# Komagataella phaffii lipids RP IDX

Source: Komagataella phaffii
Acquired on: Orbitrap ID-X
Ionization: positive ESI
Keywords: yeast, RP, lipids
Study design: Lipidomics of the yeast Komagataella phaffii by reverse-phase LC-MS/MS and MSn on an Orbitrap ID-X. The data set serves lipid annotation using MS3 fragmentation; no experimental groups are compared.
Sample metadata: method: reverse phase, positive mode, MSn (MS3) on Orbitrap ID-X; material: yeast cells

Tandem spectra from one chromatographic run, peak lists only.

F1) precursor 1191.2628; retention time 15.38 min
893.0931 : 4, 907.1151 : 6, 979.1340 : 4, 980.0320 : 4, 981.1310 : 22, 995.1920 : 5, 1067.1801 : 5, 1068.1541 : 12, 1069.1610 : 100, 1070.2051 : 3, 1070.5770 : 3, 1084.3301 : 4, 1085.2151 : 29, 1157.2130 : 10

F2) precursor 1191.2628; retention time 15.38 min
167.0550 : 62, 225.0425 : 50, 239.0946 : 100, 240.0946 : 23, 299.0612 : 54, 355.0690 : 35, 359.0282 : 35, 360.0293 : 20, 418.9951 : 28, 534.9694 : 20, 596.9344 : 20, 668.9525 : 23, 670.9539 : 27, 804.9373 : 35

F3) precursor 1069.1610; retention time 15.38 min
147.0780 : 46, 149.0540 : 100, 221.0610 : 72, 221.9071 : 23, 223.0941 : 26, 225.0080 : 24, 281.0040 : 26, 400.9480 : 44, 462.8640 : 24, 534.9070 : 22, 596.8221 : 30, 715.8320 : 23, 716.7141 : 35, 717.0760 : 27

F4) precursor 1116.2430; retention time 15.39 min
818.0520 : 2, 832.0930 : 4, 905.1380 : 7, 906.1140 : 26, 992.7110 : 5, 993.3521 : 12, 994.1650 : 100, 995.1180 : 7, 1009.1700 : 5, 1010.1461 : 26, 1011.1470 : 2, 1082.1240 : 16, 1082.6591 : 2, 1100.0851 : 2

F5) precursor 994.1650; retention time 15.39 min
147.0240 : 56, 149.0280 : 93, 221.0820 : 100, 222.0550 : 29, 281.0100 : 34, 400.9620 : 43, 460.9280 : 38, 534.9880 : 44, 535.9421 : 39, 595.0310 : 46, 595.9951 : 58, 655.0370 : 32, 655.9011 : 40, 729.9551 : 62

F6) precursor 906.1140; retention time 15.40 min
146.9830 : 22, 149.0010 : 50, 221.1320 : 39, 280.9241 : 17, 401.1510 : 24, 460.8800 : 30, 461.7561 : 17, 534.9200 : 23, 535.9320 : 17, 594.9130 : 48, 595.9040 : 51, 713.7991 : 16, 729.0770 : 52, 729.9681 : 100

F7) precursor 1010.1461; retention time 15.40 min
147.0770 : 46, 148.9801 : 100, 221.1370 : 68, 222.1350 : 32, 281.0020 : 29, 400.9110 : 43, 460.8980 : 34, 535.0840 : 33, 594.9430 : 52, 595.9890 : 60, 655.8870 : 43, 669.7540 : 25, 728.9390 : 26, 730.0280 : 30

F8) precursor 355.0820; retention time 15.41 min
73.0510 : 100, 74.1061 : 3, 266.8980 : 15, 267.2170 : 24, 267.9390 : 13, 268.8770 : 4, 284.9171 : 16, 285.2510 : 11

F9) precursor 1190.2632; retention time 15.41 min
149.0445 : 37, 167.0551 : 68, 221.0841 : 51, 225.0424 : 56, 239.0945 : 100, 299.0614 : 58, 355.0696 : 81, 359.0280 : 52, 594.9363 : 34, 668.9550 : 30, 669.9540 : 52, 728.9209 : 33, 729.9218 : 41, 803.9398 : 63

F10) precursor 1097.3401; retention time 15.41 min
705.8530 : 8, 826.9590 : 10, 991.0731 : 11, 1007.5760 : 9, 1012.5551 : 8, 1030.2001 : 20, 1030.5861 : 12, 1064.1000 : 14, 1065.1080 : 56, 1066.6121 : 10, 1075.4460 : 10, 1081.2660 : 100, 1081.7020 : 27, 1082.1171 : 16

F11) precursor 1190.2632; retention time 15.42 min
846.1251 : 2, 892.0670 : 3, 906.1300 : 8, 979.1461 : 6, 980.1560 : 29, 981.1580 : 2, 994.1680 : 5, 1067.2030 : 17, 1068.1930 : 100, 1069.2750 : 6, 1083.2290 : 6, 1084.1691 : 46, 1085.2130 : 3, 1156.3051 : 6

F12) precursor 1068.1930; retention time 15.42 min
147.0470 : 86, 148.9931 : 86, 221.1010 : 100, 400.9540 : 54, 460.9250 : 90, 461.9500 : 47, 535.0950 : 44, 536.1150 : 36, 595.1930 : 42, 668.9871 : 73, 714.8590 : 78, 715.8840 : 52, 728.9810 : 48, 729.9230 : 65

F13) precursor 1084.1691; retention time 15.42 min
147.0370 : 49, 149.0541 : 100, 221.0150 : 93, 226.0081 : 24, 326.9790 : 24, 460.8300 : 43, 534.8760 : 30, 535.9060 : 32, 595.9171 : 53, 668.9410 : 61, 670.0590 : 25, 714.9640 : 40, 715.7401 : 54, 728.8910 : 27

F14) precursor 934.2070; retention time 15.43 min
146.9980 : 33, 149.0150 : 72, 221.0611 : 100, 221.9650 : 19, 224.9640 : 18, 280.9360 : 20, 340.9790 : 29, 400.8881 : 35, 534.8800 : 21, 535.8591 : 26, 594.9650 : 35, 595.8740 : 43, 668.8911 : 17, 669.9660 : 89

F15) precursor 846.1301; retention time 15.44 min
147.0540 : 37, 149.0540 : 77, 150.0930 : 31, 221.0070 : 55, 281.1111 : 38, 326.9810 : 24, 345.7750 : 18, 460.9361 : 28, 461.8730 : 40, 462.2720 : 19, 534.8720 : 44, 536.0420 : 88, 669.1201 : 89, 669.9530 : 100

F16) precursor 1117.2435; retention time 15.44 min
819.0411 : 3, 833.1480 : 5, 905.1171 : 4, 906.1290 : 7, 907.1340 : 32, 993.1860 : 5, 994.1801 : 14, 995.1680 : 100, 996.1750 : 5, 1009.1490 : 4, 1010.1940 : 11, 1011.1840 : 73, 1012.2921 : 3, 1083.2380 : 25

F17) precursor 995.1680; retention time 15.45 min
147.0690 : 41, 148.9971 : 87, 221.0500 : 100, 280.9970 : 29, 326.9230 : 33, 401.0051 : 31, 460.8690 : 35, 537.0200 : 29, 594.9000 : 29, 595.8981 : 29, 596.9530 : 58, 656.9350 : 46, 729.9070 : 28, 730.9700 : 84

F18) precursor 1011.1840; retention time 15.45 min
147.0170 : 36, 149.0090 : 100, 221.0840 : 88, 222.0930 : 27, 280.9860 : 22, 400.8521 : 22, 461.1021 : 32, 534.9351 : 23, 536.8630 : 33, 594.9390 : 40, 595.9341 : 31, 596.8950 : 38, 656.9050 : 47, 730.9170 : 52

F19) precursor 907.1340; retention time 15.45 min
146.9980 : 31, 148.9961 : 85, 221.0910 : 34, 281.0130 : 50, 326.9921 : 41, 327.8100 : 25, 400.9610 : 47, 402.7610 : 23, 460.8830 : 31, 536.9540 : 34, 594.9580 : 43, 595.9040 : 50, 596.9010 : 58, 730.9470 : 100

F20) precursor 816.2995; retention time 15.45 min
167.0557 : 7, 221.0839 : 16, 223.0630 : 20, 225.0424 : 24, 239.0943 : 34, 285.0086 : 9, 295.1027 : 29, 297.0818 : 8, 299.0610 : 29, 355.0461 : 7, 355.0693 : 100, 359.0280 : 31, 371.1005 : 24, 429.0881 : 25

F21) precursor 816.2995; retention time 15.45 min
267.0280 : 20, 281.1120 : 41, 295.1820 : 63, 297.0730 : 27, 325.0780 : 12, 341.0601 : 61, 354.9840 : 78, 371.0641 : 100, 429.2100 : 49, 445.1480 : 75, 519.1280 : 16, 561.0870 : 12, 799.2750 : 22, 799.8460 : 12

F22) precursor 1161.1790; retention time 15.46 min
742.9900 : 4, 745.0220 : 7, 818.9930 : 9, 864.9600 : 6, 879.0251 : 5, 953.0311 : 27, 967.0190 : 23, 1040.1250 : 9, 1041.1171 : 73, 1054.2891 : 6, 1054.7140 : 4, 1055.1221 : 23, 1129.1980 : 100, 1130.0131 : 5

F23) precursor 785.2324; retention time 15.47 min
92.0038 : 16, 184.0729 : 100, 223.7611 : 31, 273.2049 : 30, 304.8591 : 30, 314.1468 : 32, 422.6622 : 32, 455.0056 : 35, 456.5299 : 32, 494.8943 : 33, 578.5156 : 48, 742.5200 : 33

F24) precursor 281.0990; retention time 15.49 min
73.0190 : 18, 207.9390 : 1, 225.1640 : 1, 237.2120 : 1, 249.0410 : 15, 254.8150 : 1, 265.0800 : 100, 267.0510 : 25, 267.8090 : 2

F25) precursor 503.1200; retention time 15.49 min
73.0480 : 42, 147.0130 : 30, 149.0000 : 55, 221.1270 : 26, 281.0431 : 100, 281.7081 : 5, 299.1010 : 27, 299.7851 : 4, 320.8450 : 5, 327.0360 : 36, 340.9310 : 13, 344.9590 : 24, 358.9620 : 5, 415.0101 : 8

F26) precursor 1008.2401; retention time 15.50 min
146.9730 : 28, 149.0220 : 50, 221.0530 : 100, 221.9590 : 17, 225.0570 : 17, 281.9771 : 14, 340.9500 : 35, 460.9840 : 26, 522.1070 : 14, 535.0700 : 13, 535.7880 : 19, 594.8330 : 19, 655.8721 : 14, 669.1840 : 18

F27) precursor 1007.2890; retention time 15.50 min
147.0720 : 40, 148.9780 : 95, 207.1461 : 28, 221.0921 : 99, 221.8100 : 43, 225.1020 : 51, 281.1550 : 23, 461.0410 : 100, 534.8791 : 29, 536.2040 : 21, 595.9210 : 25, 655.9380 : 34, 668.9690 : 26, 669.8870 : 47

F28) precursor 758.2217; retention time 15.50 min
149.0446 : 9, 167.0553 : 16, 221.0842 : 11, 225.0427 : 12, 239.0948 : 20, 281.0510 : 13, 299.0616 : 100, 341.0182 : 7, 344.9763 : 6, 355.0699 : 31, 359.0284 : 50, 415.0366 : 39, 429.0886 : 27, 503.1072 : 13

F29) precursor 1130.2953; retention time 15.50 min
149.0446 : 29, 167.0553 : 50, 221.0842 : 43, 225.0426 : 48, 239.0948 : 83, 299.0616 : 74, 300.0625 : 31, 355.0699 : 100, 356.0703 : 41, 359.0286 : 77, 415.0371 : 25, 475.0030 : 24, 534.9703 : 25, 669.9547 : 28

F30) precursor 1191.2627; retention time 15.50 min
893.0410 : 5, 907.1151 : 9, 979.1210 : 5, 980.0910 : 6, 981.1671 : 34, 995.1660 : 8, 1067.2350 : 5, 1068.2061 : 15, 1069.1610 : 100, 1070.1710 : 5, 1084.0680 : 3, 1084.3771 : 3, 1085.1550 : 36, 1157.3080 : 9

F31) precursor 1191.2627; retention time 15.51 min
167.0550 : 45, 225.0424 : 31, 239.0944 : 100, 240.0949 : 18, 299.0614 : 51, 355.0692 : 41, 356.0701 : 25, 357.0671 : 24, 359.0275 : 40, 361.0253 : 18, 670.9517 : 17, 730.9211 : 36, 804.9370 : 32, 818.9895 : 22

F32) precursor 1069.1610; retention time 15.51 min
146.9920 : 36, 149.0040 : 100, 221.1090 : 96, 226.0701 : 30, 280.7640 : 22, 400.8980 : 29, 460.9410 : 31, 595.0480 : 21, 596.9161 : 54, 669.1860 : 38, 671.0310 : 22, 714.9791 : 24, 715.8660 : 34, 717.2030 : 23

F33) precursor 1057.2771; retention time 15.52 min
684.9670 : 5, 759.0530 : 7, 846.1970 : 8, 847.1240 : 31, 861.1910 : 9, 921.0800 : 8, 933.1700 : 7, 934.2630 : 18, 934.8040 : 8, 935.1921 : 100, 935.9620 : 4, 951.1561 : 29, 1009.2160 : 8, 1023.3520 : 8

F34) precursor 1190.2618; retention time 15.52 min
430.1350 : 6, 431.1180 : 5, 906.1470 : 11, 979.0820 : 7, 980.0891 : 37, 993.1880 : 8, 994.2890 : 33, 1067.1591 : 13, 1067.6410 : 6, 1068.2271 : 100, 1083.1891 : 10, 1084.1581 : 83, 1114.3101 : 6, 1156.2421 : 10

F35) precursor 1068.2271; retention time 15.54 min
147.0231 : 33, 149.0100 : 100, 206.9591 : 34, 220.9940 : 74, 281.0260 : 58, 326.9760 : 34, 359.1120 : 28, 400.9490 : 71, 460.8550 : 63, 535.0331 : 29, 594.9850 : 34, 595.9011 : 60, 670.0310 : 38, 728.9100 : 40

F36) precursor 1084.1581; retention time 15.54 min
147.1001 : 37, 149.0250 : 63, 150.0140 : 36, 221.1521 : 100, 221.8200 : 24, 281.0180 : 34, 345.0301 : 24, 460.9241 : 31, 536.1771 : 25, 654.9421 : 27, 656.0500 : 29, 714.8330 : 48, 716.1260 : 30, 729.6990 : 24

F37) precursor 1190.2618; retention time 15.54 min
167.0553 : 48, 221.0841 : 37, 225.0429 : 43, 239.0948 : 100, 299.0616 : 67, 355.0699 : 70, 356.0700 : 37, 359.0286 : 49, 668.9550 : 33, 729.9228 : 47, 743.9790 : 30, 802.9404 : 30, 803.9408 : 49, 817.9944 : 32

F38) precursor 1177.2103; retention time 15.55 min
906.9570 : 3, 965.0950 : 2, 966.0260 : 5, 967.0500 : 15, 1053.1620 : 4, 1054.1050 : 12, 1055.1890 : 100, 1056.4091 : 2, 1069.1281 : 4, 1070.2600 : 14, 1071.1071 : 85, 1072.2151 : 2, 1143.1960 : 8, 1161.1010 : 3

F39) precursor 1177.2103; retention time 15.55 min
167.0554 : 60, 219.1647 : 28, 239.0950 : 100, 299.0627 : 43, 329.9651 : 29, 359.0273 : 38, 387.3372 : 31, 418.9943 : 46, 608.9916 : 38, 718.3650 : 34, 790.8871 : 93, 804.9424 : 51, 878.9602 : 56, 979.7339 : 34

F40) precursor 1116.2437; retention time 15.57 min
832.0950 : 1, 905.1290 : 4, 906.1091 : 14, 920.1121 : 3, 992.2250 : 1, 993.1591 : 16, 994.1510 : 100, 995.2180 : 8, 1008.5150 : 2, 1009.2310 : 12, 1010.1710 : 86, 1011.1860 : 6, 1099.2900 : 1, 1100.1940 : 2

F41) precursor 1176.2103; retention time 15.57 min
749.5630 : 3, 831.1161 : 4, 919.1141 : 3, 965.0400 : 25, 979.1470 : 5, 1040.8601 : 3, 1052.3990 : 6, 1053.1841 : 100, 1054.1200 : 9, 1054.6390 : 4, 1069.1111 : 96, 1070.0171 : 3, 1141.1860 : 10, 1159.2340 : 3

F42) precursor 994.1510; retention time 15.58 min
147.0511 : 62, 148.9861 : 100, 221.0240 : 66, 281.0930 : 35, 341.0860 : 25, 401.0470 : 48, 534.8940 : 25, 536.0140 : 29, 594.9070 : 38, 595.9611 : 39, 654.9420 : 27, 655.9301 : 46, 728.9310 : 27, 729.9410 : 91

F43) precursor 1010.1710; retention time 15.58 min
147.0501 : 36, 149.0791 : 100, 221.0950 : 71, 281.0070 : 30, 400.9950 : 33, 401.9720 : 25, 534.8600 : 34, 535.9351 : 26, 594.9600 : 45, 595.9080 : 48, 654.8730 : 33, 655.8591 : 45, 728.9371 : 30, 729.9740 : 46

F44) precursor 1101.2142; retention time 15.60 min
758.9860 : 4, 819.0980 : 12, 892.0760 : 7, 893.0320 : 31, 907.1180 : 27, 979.1140 : 5, 980.1830 : 14, 981.1140 : 100, 995.1251 : 15, 1012.3070 : 5, 1068.2450 : 6, 1069.1681 : 100, 1070.1681 : 8, 1085.1810 : 10

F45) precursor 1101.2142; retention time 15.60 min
167.0550 : 62, 225.0423 : 27, 239.0944 : 100, 240.0944 : 25, 299.0614 : 22, 344.9756 : 22, 359.0279 : 20, 418.9948 : 26, 596.9355 : 22, 670.9530 : 39, 730.9177 : 43, 802.9453 : 18, 804.9380 : 43, 818.9924 : 27

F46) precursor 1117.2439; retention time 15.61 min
833.1171 : 2, 905.1300 : 2, 906.1290 : 3, 907.0861 : 18, 921.1040 : 2, 993.1021 : 4, 994.1570 : 18, 995.1730 : 100, 996.2170 : 6, 1009.1600 : 3, 1010.1440 : 11, 1011.1331 : 74, 1012.2451 : 3, 1083.2040 : 5

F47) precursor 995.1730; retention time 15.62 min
147.0950 : 35, 149.0710 : 100, 221.0820 : 74, 265.1100 : 24, 281.0621 : 32, 326.8610 : 22, 341.0391 : 34, 402.0960 : 25, 595.8950 : 23, 596.7990 : 23, 656.9240 : 37, 671.0430 : 32, 730.8860 : 73, 731.2720 : 33

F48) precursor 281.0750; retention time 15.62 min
73.0520 : 26, 225.2210 : 4, 248.9380 : 8, 264.9980 : 100, 266.9740 : 15

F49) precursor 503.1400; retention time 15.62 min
72.9561 : 42, 147.0170 : 28, 149.0560 : 33, 221.1920 : 8, 264.9930 : 6, 278.9691 : 3, 281.0240 : 100, 298.9430 : 18, 327.0530 : 33, 327.6510 : 3, 341.1850 : 4, 344.9980 : 18, 414.3551 : 3, 415.0040 : 9

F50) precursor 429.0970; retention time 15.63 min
72.9790 : 48, 91.0620 : 13, 147.1550 : 22, 149.0341 : 67, 225.8241 : 9, 266.8160 : 5, 324.9410 : 42, 341.0070 : 100

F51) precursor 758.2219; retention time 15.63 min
149.0449 : 9, 167.0554 : 16, 221.0845 : 10, 225.0429 : 14, 239.0949 : 23, 281.0510 : 17, 299.0616 : 100, 341.0179 : 8, 344.9769 : 6, 355.0697 : 31, 359.0283 : 53, 415.0365 : 36, 429.0883 : 29, 503.1072 : 16

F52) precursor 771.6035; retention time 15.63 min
280.9441 : 31, 295.0091 : 32, 368.0940 : 13, 369.0610 : 51, 441.0361 : 16, 442.0430 : 24, 443.0680 : 15, 634.8930 : 20, 635.8060 : 31, 663.4670 : 13, 664.1760 : 100, 664.6251 : 13, 703.8090 : 16, 754.5710 : 34

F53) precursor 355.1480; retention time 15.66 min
73.0630 : 100, 91.0301 : 5, 250.9171 : 2, 266.9431 : 43, 268.9550 : 11, 285.0211 : 39, 338.9400 : 1

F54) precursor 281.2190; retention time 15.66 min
73.0220 : 21, 206.9710 : 2, 225.0361 : 2, 249.0080 : 19, 253.0750 : 2, 265.0201 : 100, 265.9250 : 1, 266.9861 : 22, 267.8340 : 1, 268.9841 : 2

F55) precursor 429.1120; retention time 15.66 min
73.0721 : 98, 146.9960 : 30, 149.0040 : 61, 206.9641 : 7, 208.8970 : 3, 224.9950 : 9, 266.9160 : 3, 325.0010 : 40, 325.3800 : 6, 326.0330 : 3, 341.0440 : 100, 341.9150 : 10, 358.2770 : 4, 358.9320 : 30

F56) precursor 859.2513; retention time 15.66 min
91.9329 : 46, 92.1252 : 49, 95.0329 : 46, 116.0958 : 51, 130.8499 : 64, 141.9042 : 65, 186.2128 : 83, 289.7407 : 86, 301.6920 : 82, 304.3746 : 92, 368.6634 : 92, 425.8200 : 91, 440.0392 : 100, 463.5013 : 88

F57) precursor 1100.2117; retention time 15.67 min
684.1191 : 4, 818.0571 : 8, 828.8000 : 4, 891.1221 : 4, 892.0720 : 20, 906.2090 : 25, 979.1610 : 14, 980.1191 : 100, 980.8580 : 5, 994.1180 : 22, 995.1900 : 4, 1068.1261 : 63, 1068.6340 : 6, 1084.2460 : 11

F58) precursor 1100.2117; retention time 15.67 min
167.0551 : 50, 239.0943 : 100, 299.0604 : 30, 402.4317 : 32, 411.4078 : 28, 418.9968 : 39, 423.3278 : 27, 609.9908 : 36, 668.9540 : 34, 729.9192 : 28, 792.8540 : 29, 803.9409 : 81, 855.6888 : 32, 902.5031 : 28

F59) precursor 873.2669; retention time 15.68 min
446.7070 : 15, 448.3890 : 17, 473.2120 : 14, 702.7990 : 35, 731.7290 : 15, 736.7710 : 25, 737.7521 : 18, 757.8391 : 14, 770.8330 : 24, 784.3660 : 14, 805.0151 : 33, 805.6910 : 100, 824.5620 : 15, 827.0251 : 45

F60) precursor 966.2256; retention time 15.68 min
355.0230 : 56, 400.9410 : 70, 415.1090 : 42, 429.0530 : 50, 460.9500 : 39, 489.0680 : 60, 549.0311 : 41, 563.1130 : 46, 623.0811 : 41, 711.1340 : 73, 771.0610 : 80, 845.1300 : 78, 859.1880 : 39, 933.1650 : 100

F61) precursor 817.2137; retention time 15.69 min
280.9280 : 58, 282.0550 : 30, 324.7540 : 33, 352.9680 : 25, 355.1320 : 53, 356.0730 : 41, 357.0480 : 100, 357.9490 : 35, 682.8160 : 67, 750.0520 : 32, 750.4951 : 29, 750.8170 : 40, 795.7420 : 27, 800.9730 : 34

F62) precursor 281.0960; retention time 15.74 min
73.0580 : 22, 210.9760 : 4, 249.0140 : 21, 265.0161 : 100, 266.9450 : 21, 267.3200 : 4

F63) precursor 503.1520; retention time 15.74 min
72.9820 : 23, 147.0530 : 14, 149.0480 : 21, 221.0960 : 15, 239.0630 : 2, 281.0481 : 100, 282.0080 : 3, 298.9891 : 21, 302.3280 : 3, 326.9891 : 14, 345.1330 : 2, 359.1370 : 4, 414.9620 : 9

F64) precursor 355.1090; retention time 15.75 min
73.0351 : 100, 91.0270 : 5, 250.9150 : 1, 266.9290 : 48, 267.7430 : 1, 269.0640 : 10, 284.9991 : 36, 339.1370 : 1

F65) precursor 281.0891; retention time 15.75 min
73.0280 : 27, 91.0080 : 1, 192.7970 : 1, 224.9420 : 2, 248.9270 : 19, 251.0241 : 3, 254.9510 : 1, 265.0110 : 100, 265.7250 : 5, 266.9260 : 28, 270.8060 : 1

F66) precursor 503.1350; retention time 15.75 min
73.0001 : 30, 147.0640 : 26, 148.9841 : 50, 220.8820 : 9, 221.2441 : 7, 281.0430 : 100, 299.0121 : 13, 324.8290 : 5, 326.8841 : 36, 340.9961 : 13, 344.7950 : 8, 345.2140 : 4, 358.8630 : 4, 415.2570 : 11

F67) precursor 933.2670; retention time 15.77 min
147.0321 : 36, 149.0630 : 76, 221.0771 : 66, 224.9790 : 20, 239.0620 : 13, 281.0600 : 28, 401.0040 : 17, 401.4260 : 7, 460.8810 : 40, 534.9380 : 58, 594.8701 : 76, 652.9921 : 11, 668.9850 : 100, 669.5490 : 10

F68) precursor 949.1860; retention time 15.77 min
146.9820 : 71, 148.9971 : 77, 220.9610 : 86, 266.8441 : 25, 281.1210 : 52, 326.9090 : 33, 400.9590 : 47, 460.8851 : 47, 461.3600 : 30, 534.9810 : 50, 595.0380 : 100, 652.8580 : 23, 668.6710 : 66, 669.0250 : 95

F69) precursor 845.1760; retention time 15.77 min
147.0701 : 28, 149.0000 : 84, 220.7600 : 14, 221.0990 : 30, 280.9891 : 23, 326.9180 : 11, 341.0800 : 9, 460.8751 : 32, 535.0200 : 87, 535.6200 : 12, 594.8530 : 100, 595.3750 : 14, 652.8430 : 14, 669.0380 : 97

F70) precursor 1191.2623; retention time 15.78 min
595.0910 : 5, 758.9990 : 5, 773.0811 : 5, 819.0151 : 6, 847.1760 : 8, 907.1481 : 11, 921.0360 : 7, 981.1721 : 28, 995.1110 : 14, 1068.1980 : 16, 1069.1650 : 100, 1069.9451 : 6, 1084.2040 : 6, 1085.1820 : 39

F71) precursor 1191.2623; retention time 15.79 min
167.0551 : 70, 225.0430 : 51, 239.0946 : 92, 285.0092 : 33, 299.0616 : 71, 355.0699 : 100, 356.0729 : 21, 357.0697 : 30, 359.0280 : 37, 609.9899 : 22, 669.9547 : 22, 670.9575 : 28, 802.9407 : 20, 804.9370 : 41

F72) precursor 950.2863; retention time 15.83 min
324.7361 : 12, 325.0880 : 19, 341.0450 : 47, 355.0481 : 100, 371.0870 : 59, 429.0850 : 63, 445.0800 : 31, 695.0120 : 22, 843.0580 : 17, 873.2861 : 36, 917.1240 : 12, 927.2880 : 24, 933.2640 : 34, 933.7420 : 10

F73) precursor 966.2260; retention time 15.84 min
341.0580 : 9, 355.0710 : 17, 356.0340 : 10, 401.9710 : 8, 428.9920 : 7, 489.0521 : 10, 694.7250 : 7, 712.0940 : 7, 772.0400 : 23, 846.0850 : 28, 860.1720 : 34, 934.1921 : 100, 935.4410 : 8, 950.2460 : 36

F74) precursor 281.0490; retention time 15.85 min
73.0190 : 25, 213.1220 : 4, 224.0931 : 3, 248.7350 : 4, 249.0420 : 11, 264.9991 : 100, 266.7470 : 9

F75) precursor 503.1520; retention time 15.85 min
73.1020 : 30, 146.9320 : 20, 149.0560 : 47, 221.1330 : 33, 281.0860 : 100, 299.0540 : 14, 300.0490 : 4, 307.1850 : 3, 326.9350 : 17, 343.1920 : 4, 344.8610 : 16, 415.2290 : 10

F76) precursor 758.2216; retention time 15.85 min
149.0448 : 8, 167.0553 : 17, 221.0843 : 11, 225.0427 : 12, 239.0948 : 23, 281.0512 : 17, 299.0618 : 100, 341.0188 : 5, 344.9766 : 5, 355.0700 : 32, 359.0286 : 50, 415.0370 : 37, 429.0889 : 28, 503.1081 : 14

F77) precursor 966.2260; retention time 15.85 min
114.8747 : 34, 157.9756 : 41, 221.0839 : 77, 239.0951 : 78, 260.9824 : 50, 299.0619 : 100, 317.3676 : 47, 355.0706 : 80, 356.0717 : 51, 406.7881 : 50, 429.0877 : 64, 448.6858 : 48, 902.2256 : 49, 911.3907 : 54

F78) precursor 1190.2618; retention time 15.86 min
757.9510 : 5, 846.1210 : 5, 891.9720 : 9, 905.9850 : 9, 979.1050 : 12, 980.0891 : 36, 994.2150 : 13, 1067.1901 : 15, 1068.1781 : 100, 1068.6040 : 6, 1069.0620 : 11, 1083.0940 : 4, 1084.1741 : 36, 1156.2111 : 13

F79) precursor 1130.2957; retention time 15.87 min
845.2300 : 4, 846.2070 : 6, 919.1680 : 5, 919.5820 : 3, 920.1790 : 20, 934.1850 : 6, 1007.2480 : 12, 1007.7870 : 4, 1008.2690 : 100, 1009.0471 : 6, 1009.4630 : 4, 1023.2700 : 7, 1023.8701 : 5, 1024.2461 : 21

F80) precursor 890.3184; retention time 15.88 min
280.9771 : 52, 324.9870 : 54, 340.9630 : 37, 355.0331 : 58, 371.0981 : 35, 413.0480 : 100, 429.1171 : 73, 445.0641 : 34, 487.0920 : 36, 561.0840 : 44, 635.1290 : 68, 821.7040 : 24, 855.8110 : 85, 857.1931 : 34

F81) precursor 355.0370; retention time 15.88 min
72.9960 : 100, 91.0800 : 7, 267.0010 : 43, 267.7101 : 4, 268.9740 : 9, 284.9260 : 33, 339.0290 : 5

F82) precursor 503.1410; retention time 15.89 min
73.0230 : 44, 146.9751 : 23, 148.9750 : 31, 221.0491 : 10, 280.7160 : 10, 281.1050 : 100, 299.0700 : 22, 327.0300 : 34, 341.0781 : 18, 344.8150 : 16, 413.9900 : 10, 415.1140 : 5

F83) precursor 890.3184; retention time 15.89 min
112.1219 : 34, 117.9919 : 37, 141.0090 : 40, 141.8797 : 37, 143.0521 : 39, 153.1102 : 40, 299.0621 : 92, 319.2945 : 53, 355.0675 : 100, 434.0523 : 54, 436.9391 : 54, 568.3845 : 53

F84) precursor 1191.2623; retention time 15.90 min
893.0050 : 4, 907.1380 : 9, 980.0430 : 6, 981.1381 : 30, 994.2350 : 3, 995.1720 : 13, 1067.1791 : 7, 1068.2230 : 9, 1069.1781 : 100, 1070.1720 : 5, 1084.1071 : 4, 1084.4270 : 3, 1085.1920 : 40, 1157.0911 : 6

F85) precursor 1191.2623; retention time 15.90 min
156.8346 : 12, 167.0551 : 55, 225.0419 : 23, 239.0944 : 100, 274.9193 : 16, 299.0613 : 32, 355.0687 : 21, 450.9996 : 16, 488.3981 : 19, 609.9874 : 20, 667.2719 : 16, 670.9585 : 19, 753.5609 : 17, 804.9393 : 37

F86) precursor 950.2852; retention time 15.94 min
324.9100 : 27, 340.9630 : 71, 355.1500 : 100, 371.1200 : 97, 415.2381 : 36, 428.9311 : 76, 445.1780 : 26, 503.1600 : 36, 873.5670 : 31, 879.9451 : 28, 882.3120 : 28, 902.2040 : 28, 916.9280 : 35, 933.1461 : 53

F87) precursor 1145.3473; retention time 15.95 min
370.9660 : 9, 372.1200 : 8, 638.0880 : 7, 713.0570 : 7, 726.2240 : 10, 727.2090 : 12, 801.1281 : 10, 845.0500 : 13, 845.3750 : 10, 874.9781 : 9, 932.7271 : 13, 933.1880 : 100, 949.1260 : 68, 1039.2211 : 9

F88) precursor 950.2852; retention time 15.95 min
122.9626 : 25, 164.2004 : 27, 181.9991 : 35, 211.8025 : 30, 297.2682 : 35, 299.0614 : 41, 325.0027 : 35, 342.1844 : 37, 355.0698 : 100, 359.0286 : 44, 511.7557 : 34, 612.7299 : 41, 831.0533 : 43, 932.0581 : 40

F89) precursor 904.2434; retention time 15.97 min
281.0710 : 16, 324.9810 : 17, 341.0260 : 32, 355.1331 : 32, 356.1201 : 7, 371.2060 : 8, 428.1220 : 8, 429.0640 : 45, 576.2070 : 8, 649.0620 : 10, 650.1400 : 18, 798.2190 : 7, 872.2371 : 100, 873.2100 : 9

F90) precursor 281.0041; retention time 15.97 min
248.9521 : 8, 264.9920 : 100, 267.0470 : 25

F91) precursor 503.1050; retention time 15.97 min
73.0130 : 51, 147.0840 : 39, 149.0680 : 86, 220.9420 : 5, 280.7760 : 22, 281.1400 : 100, 299.3031 : 13, 326.9560 : 38, 327.8100 : 8, 341.0610 : 27, 344.8690 : 9, 345.2890 : 5, 358.9961 : 14, 414.9270 : 6
